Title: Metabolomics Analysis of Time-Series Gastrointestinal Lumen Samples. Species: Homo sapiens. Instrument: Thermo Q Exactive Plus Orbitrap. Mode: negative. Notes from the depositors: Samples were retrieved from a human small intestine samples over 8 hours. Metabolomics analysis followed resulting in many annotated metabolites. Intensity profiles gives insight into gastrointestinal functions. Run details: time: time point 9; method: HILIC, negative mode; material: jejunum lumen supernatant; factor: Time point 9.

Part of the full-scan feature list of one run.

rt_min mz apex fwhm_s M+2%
1.28 495.0948 3.3e5 2 -
1.28 355.0115 3.1e5 2 -
1.28 171.8299 2.0e5 8 -
1.28 185.0804 2.0e5 2 -
1.28 187.1324 1.5e5 2 -
1.28 274.9857 1.4e5 2 -
1.28 258.0067 1.2e5 2 -
1.28 473.0742 1.1e5 4 -
1.28 277.0183 7.8e4 2 -
1.28 153.0539 7.6e4 2 -
1.29 157.0854 5.0e5 1 -
1.29 132.8662 3.8e5 2 -
1.29 112.9837 3.7e5 5 -
1.29 108.0186 8.0e4 2 -
1.30 380.9907 3.6e5 2 -
1.30 191.0447 2.9e5 2 -
1.30 129.0540 2.3e5 2 -
1.30 197.8065 9.8e4 9 -
1.30 89.0228 3.8e5 7 -
1.30 437.0895 2.1e5 2 -
1.30 257.1747 1.0e5 2 -
1.30 239.1276 8.0e4 2 -
1.31 173.1167 3.2e5 2 -
1.31 329.1127 7.6e4 3 -
1.32 173.0816 5.4e5 3 -
1.32 313.8372 1.4e5 2 -
1.32 194.8909 8.7e4 2 -
1.32 131.0598 8.1e4 2 -
1.32 238.9312 8.1e4 2 -
1.33 337.7386 3.9e5 2 -
1.33 438.6474 3.7e5 2 -
1.33 227.8291 2.2e5 2 -
1.33 253.8083 2.0e5 2 -
1.33 385.1309 1.5e5 2 -
1.33 399.1462 1.3e5 3 -
1.33 440.6431 1.2e5 2 -
1.33 224.8344 7.8e4 2 -
1.33 252.0010 4.8e5 2 -
1.33 243.1590 3.3e5 2 -
1.33 588.0023 2.7e5 1 -
1.33 443.6416 1.6e5 3 -
1.33 143.0696 1.2e5 2 -
1.33 293.0653 1.0e5 3 -
1.33 344.7116 9.1e4 2 -
1.33 285.0064 7.7e4 2 -
1.34 590.0259 4.3e5 2 -
1.34 270.2064 3.8e5 2 -
1.34 209.0442 3.5e5 4 -
1.34 213.9625 2.1e5 2 -
1.34 335.0757 1.5e5 3 -
1.34 103.7600 1.4e5 3 -
1.34 175.0231 1.2e5 2 -
1.34 245.8030 1.1e5 3 -
1.34 94.0281 1.1e5 3 -
1.34 161.0232 9.3e4 3 -
1.34 297.0061 9.3e4 2 -
1.34 395.1882 7.5e4 2 -
1.35 224.8022 5.6e5 2 -
1.35 224.0374 4.7e5 2 -
1.35 226.7999 3.6e5 2 -
1.35 185.0804 3.4e5 2 -
1.35 103.7578 2.8e5 2 -
1.35 274.0380 9.7e4 2 -
1.35 136.1202 9.3e4 3 -
1.35 170.9742 9.0e4 2 -
1.35 63.7447 7.9e4 2 -
1.35 228.7974 7.4e4 1 -
1.36 132.8661 3.5e5 2 -
1.36 159.1010 2.7e5 2 -
1.36 204.9799 2.0e5 2 -
1.36 199.0597 1.5e5 5 -
1.36 181.0127 1.5e5 5 -
1.36 145.0853 9.1e4 2 -
1.36 81.2954 8.8e4 4 -
1.36 171.0647 2.3e5 3 -
1.36 206.9955 1.7e5 2 -
1.36 315.1800 1.6e5 2 -
1.36 115.0132 1.5e5 2 -
1.36 183.0110 9.7e4 4 -
1.37 229.1432 2.2e5 2 -
1.37 101.0227 2.0e5 4 -
1.37 166.0492 1.5e5 2 -
1.37 299.9179 1.1e5 2 -
1.37 256.1906 1.1e5 2 -
1.37 61.5013 8.1e4 2 -
1.38 134.8930 3.1e5 10 -
1.38 115.0384 2.2e5 1 -
1.38 349.0914 1.6e5 2 -
1.38 225.0115 1.6e5 2 -
1.38 283.1093 1.4e5 2 -
1.38 303.0169 1.4e5 2 -
1.38 77.7915 1.4e5 4 -
1.38 195.8093 8.0e4 8 -
1.39 129.0540 2.9e5 2 -
1.39 84.0074 1.3e5 2 -
1.39 116.0237 1.2e5 21 -
1.39 136.8900 1.1e5 9 -
1.39 245.0920 1.0e5 2 -
1.39 275.0223 7.5e4 2 -
1.40 150.0544 3.6e5 2 -
1.40 212.0008 3.0e5 2 -
1.40 183.0647 2.9e5 3 -
1.40 372.1106 2.6e5 2 -
1.40 133.9900 1.4e5 1 -
1.40 200.0914 1.4e5 2 -
1.40 245.0006 1.3e5 4 -
1.40 98.9375 1.3e5 5 -
1.40 155.8640 8.7e4 9 -
1.40 239.9960 5.7e5 2 5
1.40 335.0756 9.6e4 5 -
1.40 319.0117 8.0e4 2 -
1.41 132.8661 3.9e5 3 -
1.41 153.8669 1.5e5 9 -
1.41 307.0811 1.4e5 3 -
1.41 60.5434 1.4e5 2 -
1.41 295.0811 1.2e5 4 -
1.41 283.1362 9.6e4 3 -
1.42 275.9994 4.4e5 2 11
1.42 278.1516 2.7e5 2 28
1.42 506.0410 2.3e5 3 -
1.42 409.0583 1.5e5 3 -
1.42 534.0725 1.4e5 3 -
1.42 457.1521 1.4e5 2 -
1.42 270.9908 1.2e5 3 -
1.42 489.0147 1.2e5 3 -
1.42 125.0591 1.1e5 3 -
1.42 189.0541 1.1e5 2 -
1.42 60.5443 9.4e4 2 -
1.42 351.2163 8.9e4 3 -
1.42 251.0549 8.4e4 3 -
1.42 249.0756 2.1e5 2 -
1.42 368.0794 2.0e5 3 -
1.42 227.1276 1.4e5 2 -
1.42 320.9909 1.3e5 2 -
1.42 241.0705 1.2e5 3 -
1.42 395.0060 1.1e5 2 -
1.42 370.0952 7.4e4 2 -
1.43 321.0272 5.8e5 2 -
1.43 447.0585 5.5e5 2 -
1.43 169.8324 3.2e5 7 -
1.43 154.9969 2.7e5 2 -
1.43 167.8351 2.7e5 7 -
1.43 369.1727 2.5e5 2 -
1.43 116.9268 2.5e5 7 -
1.43 217.0162 1.9e5 2 -
1.43 431.1362 1.9e5 2 -
1.43 236.0950 1.9e5 2 -
1.43 171.8300 1.6e5 7 -
1.43 287.1489 9.8e4 3 -
1.43 253.0705 9.6e4 5 -
1.43 151.0384 8.3e4 5 -
1.43 102.9303 8.3e4 9 -
1.43 309.1520 8.1e4 5 -
1.43 343.0839 8.0e4 2 -
1.43 495.2769 7.8e4 2 -
1.43 255.8211 7.6e4 6 -
1.44 112.9839 5.8e5 5 -
1.44 152.9847 3.7e5 2 -
1.44 535.3079 3.2e5 2 -
1.44 101.9321 3.0e5 8 -
1.44 113.0591 2.2e5 2 -
1.44 205.0163 2.0e5 2 -
1.44 257.0656 1.3e5 3 -
1.44 275.0930 1.2e5 2 -
1.44 235.0599 1.2e5 12 -
1.44 140.9844 8.4e4 4 -
1.45 89.0228 3.7e5 7 -
1.45 143.0332 2.4e5 2 -
1.45 167.0698 1.4e5 4 -
1.45 349.0221 1.4e5 3 -
1.45 349.0915 1.3e5 2 -
1.45 125.0227 1.2e5 2 -
1.46 131.0697 4.5e5 4 -
1.46 100.9593 3.7e5 2 -
1.46 116.9191 1.0e5 9 -
1.46 178.0494 8.5e4 3 -
1.46 284.0223 3.1e5 2 -
1.46 116.9268 2.3e5 2 -
1.46 269.0656 1.8e5 2 -
1.46 410.2281 1.1e5 1 -
1.46 260.0064 1.1e5 1 -
1.46 317.1130 9.4e4 1 -
1.46 111.0071 9.1e4 4 -
1.46 397.2039 7.6e4 1 -
1.47 179.0334 3.9e5 8 -
1.47 169.0490 3.7e5 3 -
1.47 221.0442 2.5e5 2 -
1.47 439.0686 2.1e5 2 -
1.47 237.0753 1.8e5 2 -
1.47 84.0075 1.4e5 5 -
1.47 196.0093 1.0e5 1 -
1.47 519.0254 9.2e4 2 -
1.47 225.0756 9.1e4 3 -
1.47 564.0834 8.6e4 1 -
1.47 202.0166 8.4e4 2 -
1.47 197.8065 8.3e4 8 -
1.47 207.0647 8.2e4 2 -
1.47 319.0809 7.7e4 4 -
1.48 290.1022 4.6e5 3 -
1.48 236.0060 3.3e5 1 -
